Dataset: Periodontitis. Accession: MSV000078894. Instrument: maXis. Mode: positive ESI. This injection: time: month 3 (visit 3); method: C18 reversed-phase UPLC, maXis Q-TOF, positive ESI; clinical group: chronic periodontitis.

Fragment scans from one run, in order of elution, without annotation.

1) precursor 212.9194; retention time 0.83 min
Peak m/z,Relative intensity
97.9571,290
98.9544,71
104.9565,75
106.9626,198
111.9584,81
115.9700,331
124.9739,432
125.9852,269
131.9382,75
133.9803,1000
134.9409,194
134.9746,120
142.9844,472
143.9940,90
145.9508,151
152.9506,166
155.9230,117
156.9704,106
157.0636,89
162.1203,76
163.9592,73
164.9253,182
167.9604,103
169.9345,111
170.9646,108
172.9675,184
174.9255,161
183.9367,75
184.0716,73
184.9726,97
191.9402,185
194.9088,233
194.9533,143
195.9592,88
200.9450,159
212.9191,130

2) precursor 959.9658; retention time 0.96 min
Peak m/z,Relative intensity
616.2560,31
777.7332,35
959.9663,1000

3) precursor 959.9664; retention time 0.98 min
Peak m/z,Relative intensity
744.0427,39
845.2466,43
855.3135,31
858.5678,30
862.0816,27
959.9642,1000

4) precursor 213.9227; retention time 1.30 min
Peak m/z,Relative intensity
96.9919,172
97.9575,251
106.9639,323
107.9639,142
115.9687,248
116.9672,332
124.9731,444
127.9439,81
133.9788,1000
134.9386,330
134.9786,116
136.9444,111
138.9669,80
142.9839,292
152.9541,120
155.0386,94
156.9651,91
160.9754,77
163.9626,178
170.9413,110
170.9673,99
172.9695,148
174.9797,96
180.1348,81
180.9697,125
183.9395,78
184.9845,87
186.9265,84
191.9440,286
193.9430,81
194.9103,181
200.9470,270
201.9395,178
209.9600,120
210.9511,106
213.9201,104

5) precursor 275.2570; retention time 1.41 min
Peak m/z,Relative intensity
116.9331,84
134.9419,109
135.1048,109
146.0264,84
152.9535,74
158.9315,143
162.9366,263
176.9346,104
180.9470,267
191.9435,129
194.9084,155
195.9153,84
198.8820,84
198.9297,350
198.9554,277
199.9358,77
210.9413,85
213.9281,136
214.9170,80
216.9421,252
222.9151,80
229.2692,99
230.9327,126
231.9313,127
232.8180,91
232.9301,140
234.9526,1000
235.9160,140
239.9141,92
241.9436,84
242.9207,81
248.9381,95
252.9574,176
254.9209,130
257.9688,196
271.9327,88

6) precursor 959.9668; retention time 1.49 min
Peak m/z,Relative intensity
202.9608,36
329.7621,36
720.3873,38
730.1667,34
959.9666,1000

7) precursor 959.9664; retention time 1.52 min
Peak m/z,Relative intensity
959.9619,1000

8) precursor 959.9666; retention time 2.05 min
Peak m/z,Relative intensity
317.8250,43
754.4399,34
830.5865,31
922.0035,28
959.9657,1000

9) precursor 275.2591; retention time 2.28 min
Peak m/z,Relative intensity
131.0056,79
134.9419,250
158.9281,186
162.9352,126
170.9749,80
180.9471,225
195.9148,94
198.9320,239
198.9623,221
201.9451,81
212.9165,87
213.9241,231
214.9174,88
216.9413,613
226.9232,134
227.9432,84
231.9326,91
232.9273,167
234.9519,1000
235.9527,110
236.9514,119
239.9326,193
243.9228,133
248.9418,107
250.9328,121
252.8866,90
252.9283,141
252.9635,246
253.9563,129
257.9612,163
260.0683,90
260.9124,87
262.9143,88
266.9397,83
266.9637,106
272.9334,100

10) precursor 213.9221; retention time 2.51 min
Peak m/z,Relative intensity
88.9545,134
97.9593,160
106.9638,184
107.9624,65
115.9676,209
116.9305,172
122.9703,96
124.9741,609
125.9858,135
126.9818,63
127.9396,126
133.9799,1000
134.9418,76
134.9786,129
135.9383,92
138.9593,64
142.9851,493
143.9807,188
150.9676,115
151.9937,67
152.9512,91
156.9512,68
158.9908,89
161.9534,63
164.9561,94
165.9819,73
172.9662,160
174.1243,117
174.9727,78
180.9418,81
193.9491,86
194.9094,127
199.9324,64
200.9527,106
209.9487,119
213.9229,65

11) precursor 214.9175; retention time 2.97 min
Peak m/z,Relative intensity
88.9534,69
107.9660,82
115.9695,70
116.9330,67
116.9654,141
117.0678,113
125.9874,203
130.0641,102
132.0982,71
133.9763,108
134.9807,80
138.9614,109
140.9155,81
142.9856,113
143.0697,95
143.9947,203
144.0806,1000
145.0667,69
146.9536,76
151.9711,70
152.9520,143
158.9294,81
158.9923,94
163.9639,80
166.9183,76
173.9283,73
174.9712,101
182.9338,123
186.9270,106
191.9405,149
192.9367,72
194.9470,89
200.9492,258
203.9396,69
207.9464,74
212.9194,117

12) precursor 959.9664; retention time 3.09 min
Peak m/z,Relative intensity
678.0082,47
866.6479,48
879.6185,34
959.9604,1000

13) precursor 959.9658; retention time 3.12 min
Peak m/z,Relative intensity
295.7859,47
852.8956,55
861.5921,40
929.8804,41
959.9612,1000

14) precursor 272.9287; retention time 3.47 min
Peak m/z,Relative intensity
186.9225,66
193.9296,73
198.9314,304
208.0840,69
210.9438,49
212.9146,77
214.9188,93
216.9420,657
224.9072,67
225.8912,71
227.1543,85
230.9369,77
232.9266,87
233.9040,123
234.8928,63
234.9528,1000
237.1223,69
238.9079,73
239.9264,116
239.9556,52
246.9136,75
250.9422,85
252.9227,65
252.9627,191
253.9130,65
254.9119,53
255.0988,82
257.9688,385
260.9121,75
261.9310,65
262.0948,55
262.9167,70
269.9265,117
270.9154,66
271.1539,91
272.9260,67

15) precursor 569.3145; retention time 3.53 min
Peak m/z,Relative intensity
120.0808,64
223.9376,47
230.0759,35
260.1932,45
283.8960,45
292.8924,48
293.1990,57
299.0818,50
310.9034,69
313.1907,40
341.9048,52
343.1378,47
372.7994,50
379.8299,87
397.8542,42
401.4639,47
411.1386,38
446.1718,47
448.8561,35
457.3219,56
460.7603,47
468.8249,46
476.7969,46
488.8167,40
494.0569,47
495.7867,50
499.0005,35
504.7566,40
506.7950,62
507.8128,39
524.7950,36
531.7246,46
535.2686,47
547.2349,51
552.7980,37
569.3148,1000

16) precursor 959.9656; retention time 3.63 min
Peak m/z,Relative intensity
198.9577,60
398.6916,59
442.7341,65
714.6025,61
860.3052,57
885.6114,57
887.6041,60
892.9592,65
959.9625,1000

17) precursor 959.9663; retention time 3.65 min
Peak m/z,Relative intensity
481.6701,69
655.6445,71
725.1133,75
748.6749,52
854.8829,69
956.1824,66
959.9629,1000

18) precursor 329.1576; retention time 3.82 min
Peak m/z,Relative intensity
117.0988,80
141.1045,174
144.0788,533
145.1218,76
162.0014,71
171.0924,108
191.9408,75
223.9437,86
224.0776,82
226.8667,75
227.8933,80
233.9054,75
237.8755,130
243.2183,88
245.8971,318
259.9272,79
260.9183,93
261.8835,71
263.9066,313
265.9012,86
269.9183,111
272.8828,82
272.9200,88
281.9166,131
285.2683,77
285.9741,73
286.2773,91
290.8981,108
296.9055,77
299.9087,81
300.8661,77
301.1537,73
308.9112,111
309.8841,152
316.9358,74
329.1571,1000

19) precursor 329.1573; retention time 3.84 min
Peak m/z,Relative intensity
51.0207,26
113.1094,28
141.1028,25
144.0807,91
145.0858,41
171.0951,43
193.9474,66
204.9404,28
227.8866,35
228.8840,32
243.1171,43
245.8901,30
258.9086,35
261.9188,26
263.9084,126
264.9120,46
276.9131,28
278.2815,29
286.9201,27
287.8942,27
290.8995,74
295.8749,26
296.2308,28
297.9001,23
298.9073,32
299.8962,30
300.0767,30
300.1904,26
300.9136,25
303.2336,29
304.0029,26
304.9484,34
305.3254,27
308.9102,48
317.2226,33
329.1573,1000

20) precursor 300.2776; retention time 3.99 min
Peak m/z,Relative intensity
140.1434,110
173.0394,61
185.0955,69
194.9071,45
211.9485,64
212.9184,85
213.9219,79
214.9182,53
216.9458,62
217.9070,47
230.9241,110
231.9405,61
232.9240,57
233.9371,57
235.1714,49
239.2400,50
245.8648,48
248.9389,45
249.9041,53
255.9633,68
257.2468,55
258.9181,113
260.9170,44
263.7361,114
263.8967,53
266.9282,54
267.9150,76
269.9158,90
272.8861,56
279.9023,59
281.8923,57
283.9160,62
284.9142,48
288.7449,57
291.8961,89
300.2774,1000

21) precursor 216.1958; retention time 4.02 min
Peak m/z,Relative intensity
97.0388,66
104.0653,50
134.9431,39
140.9194,62
145.9446,57
146.9144,55
158.9281,105
163.1449,62
170.9261,42
173.9300,98
178.0907,56
182.9384,80
192.9669,70
192.9918,58
193.9491,100
197.8959,56
200.9495,136
201.9440,39
202.9540,37
205.9636,60
209.9456,38
212.9167,43
212.9568,48
216.1959,1000

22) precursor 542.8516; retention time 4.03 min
Peak m/z,Relative intensity
150.9699,79
256.9729,87
302.8596,86
314.8511,89
330.8862,81
332.8609,93
362.0915,78
387.0634,79
392.8229,112
404.6819,85
427.2307,79
428.8551,186
446.8620,175
447.2814,83
447.8522,128
451.4898,179
451.7634,82
454.9518,89
464.8756,139
468.2781,90
480.4808,248
480.9823,125
482.8799,154
489.4858,258
493.1422,81
498.4911,846
498.9951,232
499.4835,82
499.6696,91
502.2281,79
507.4997,1000
508.0000,109
508.4963,139
510.0048,260
516.5052,106
519.0118,90

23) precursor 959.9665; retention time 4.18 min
Peak m/z,Relative intensity
274.1105,52
513.9547,65
771.8933,51
874.5817,35
959.9616,1000

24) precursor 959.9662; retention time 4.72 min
Peak m/z,Relative intensity
255.1480,60
694.6407,54
760.0818,93
959.9699,1000

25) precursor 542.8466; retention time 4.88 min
Peak m/z,Relative intensity
284.1274,83
285.3523,81
321.9313,104
332.8631,56
352.8717,63
370.3768,84
374.8199,71
386.8964,56
388.8906,87
392.8363,68
410.8556,113
428.8515,70
429.8576,94
430.8547,110
434.8236,86
446.8675,70
447.8474,67
451.4995,64
453.9450,111
463.8227,64
464.8034,81
464.8716,215
477.9286,87
480.4863,140
480.9792,190
487.8201,100
489.4857,141
498.4897,1000
498.9937,154
499.4975,153
507.2458,87
507.4990,523
507.9966,252
508.5047,56
519.0109,174
526.2910,86

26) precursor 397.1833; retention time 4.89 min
Peak m/z,Relative intensity
95.0858,27
218.1104,35
230.9285,35
253.9312,32
265.8891,30
290.8940,56
293.8611,35
298.9443,35
306.3617,27
306.8926,36
310.9140,27
311.1345,52
314.8326,28
320.8908,30
325.9273,35
328.3841,46
329.8885,27
330.3858,26
331.8492,28
336.8728,58
339.0316,27
340.8673,38
341.8533,29
349.3731,41
349.8676,39
354.8840,87
355.8805,58
356.8807,62
363.8685,32
372.8944,46
375.3842,28
377.8998,116
379.8944,37
379.9251,35
394.7172,26
397.1830,1000

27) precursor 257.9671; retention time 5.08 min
Peak m/z,Relative intensity
81.9579,78
98.9722,81
115.9648,76
124.9986,79
130.9305,94
133.9767,68
147.0350,85
157.9143,78
158.9242,107
175.8895,94
176.9382,78
179.7800,81
180.9332,90
182.9348,82
191.9435,126
196.9082,89
198.9291,235
199.9141,111
200.9294,71
201.0164,79
203.9272,78
204.9717,78
212.9175,87
214.9184,238
216.9389,381
217.9409,128
218.9427,279
230.0287,90
232.9330,195
234.9497,1000
234.9942,127
235.9494,238
236.9454,258
237.1553,71
252.9493,257
254.9562,195

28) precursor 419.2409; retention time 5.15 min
Peak m/z,Relative intensity
140.1462,90
282.9103,83
284.8619,90
295.1897,61
300.9157,55
303.8696,65
313.2083,139
314.0251,87
314.3247,86
319.8774,113
322.8922,91
333.8397,83
337.8829,96
339.9221,107
341.2375,71
350.8916,70
351.8708,78
357.8650,68
359.8737,84
362.1787,90
367.3612,74
370.8689,57
372.8433,73
377.3557,100
380.8588,71
380.9077,99
382.1884,87
385.8350,86
387.8700,122
391.3636,107
419.2416,1000

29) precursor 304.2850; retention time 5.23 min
Peak m/z,Relative intensity
73.9040,49
118.0875,35
245.9054,42
250.9451,47
256.2639,352
257.2635,38
260.9171,36
263.9048,33
265.9052,83
269.9184,85
274.9023,39
278.9369,33
282.9120,57
285.2787,39
304.2848,1000

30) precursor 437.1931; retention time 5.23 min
Peak m/z,Relative intensity
176.0952,50
262.9172,43
289.8949,48
312.8489,42
328.3911,48
330.8969,42
332.8688,55
336.8890,50
338.8703,67
343.8694,31
350.3995,42
350.8670,85
351.2302,45
360.7907,42
360.8574,33
363.8380,50
368.8846,64
369.8752,46
375.3492,50
378.3450,42
378.8677,86
379.3630,52
384.3512,40
388.8913,31
390.8542,34
394.1694,45
396.2331,49
396.8838,113
397.8790,34
397.9173,43
398.8666,55
408.8811,51
414.8867,54
432.8997,53
434.9019,52
437.1926,1000

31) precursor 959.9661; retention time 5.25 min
Peak m/z,Relative intensity
655.6393,76
754.6196,67
765.6187,51
804.9879,67
825.6028,47
959.9569,1000

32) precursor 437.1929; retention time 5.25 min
Peak m/z,Relative intensity
295.1978,68
314.8510,150
318.9044,58
337.1447,75
340.8859,67
342.8487,92
351.8710,57
360.8538,87
362.8601,97
364.0164,73
368.8839,153
369.8760,107
370.2388,86
370.8871,61
373.8662,60
374.2598,73
378.8711,163
379.8603,62
386.8991,91
390.8682,60
395.2029,76
395.8540,80
396.8908,190
397.2037,106
398.8513,74
400.1818,94
400.8504,69
405.2661,81
414.8509,47
414.8922,61
416.8845,57
419.8495,60
435.1990,55
437.1935,1000

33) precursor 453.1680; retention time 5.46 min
Peak m/z,Relative intensity
240.9502,33
274.8939,25
317.8391,36
326.1967,35
327.1420,38
341.2328,60
350.8206,33
357.3506,32
357.8808,33
359.2374,32
364.8614,21
378.8344,37
383.1999,31
386.8461,27
388.8868,27
397.7986,31
398.8435,27
406.9060,21
413.8375,21
414.8610,52
416.0950,38
429.8392,21
430.8722,25
432.8590,45
434.8634,35
437.8671,30
450.8975,33
453.1675,1000

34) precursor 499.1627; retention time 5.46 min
Peak m/z,Relative intensity
98.9731,86
124.9909,149
143.0023,149
154.9944,71
156.0729,94
161.0106,81
185.0135,60
203.0198,71
203.0431,90
218.0018,108
232.1388,78
249.0289,71
251.0599,74
259.0623,64
265.0807,68
277.0725,86
319.0812,94
361.8722,89
365.0967,104
417.8249,78
424.3092,85
437.1871,112
453.1699,87
461.3369,87
463.1455,86
465.8073,52
467.9728,78
471.1755,133
489.1791,94
499.1647,1000

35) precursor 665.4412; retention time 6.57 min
Peak m/z,Relative intensity
451.8141,69
522.0245,76
528.8257,69
547.4395,77
548.7753,47
560.4230,76
566.8102,66
571.6885,79
581.7606,77
662.3914,53
665.4442,1000

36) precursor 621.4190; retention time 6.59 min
Peak m/z,Relative intensity
252.1722,60
312.3849,60
411.8404,46
428.8466,67
430.8416,53
446.8580,49
483.2688,73
492.0211,64
492.2372,62
522.7517,60
553.8233,62
554.7903,46
591.0885,63
621.4175,1000

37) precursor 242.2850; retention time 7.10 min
Peak m/z,Relative intensity
156.0552,88
162.9263,81
164.9199,161
166.9509,86
168.9048,91
170.9624,70
172.9049,98
193.9469,84
194.9187,81
196.9076,74
202.9633,88
203.9146,191
205.9132,90
207.9497,67
208.9210,84
209.9294,81
209.9580,84
221.9247,282
230.9316,133
231.9329,60
232.9359,90
235.9382,84
239.9325,148
239.9937,84
242.2850,1000

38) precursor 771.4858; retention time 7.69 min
Peak m/z,Relative intensity
419.2408,24
609.2169,19
650.6669,19
684.1952,21
689.6724,13
694.6908,20
716.7126,12
769.5030,22
771.4849,1000

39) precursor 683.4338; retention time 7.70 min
Peak m/z,Relative intensity
436.2180,50
597.3123,47
620.7487,33
683.4335,1000

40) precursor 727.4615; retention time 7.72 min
Peak m/z,Relative intensity
214.1214,7
429.8574,11
444.1706,9
463.2447,7
556.7222,6
608.9175,10
616.7599,11
641.3483,9
642.3516,11
650.7562,7
655.6754,10
692.6951,10
727.4599,1000
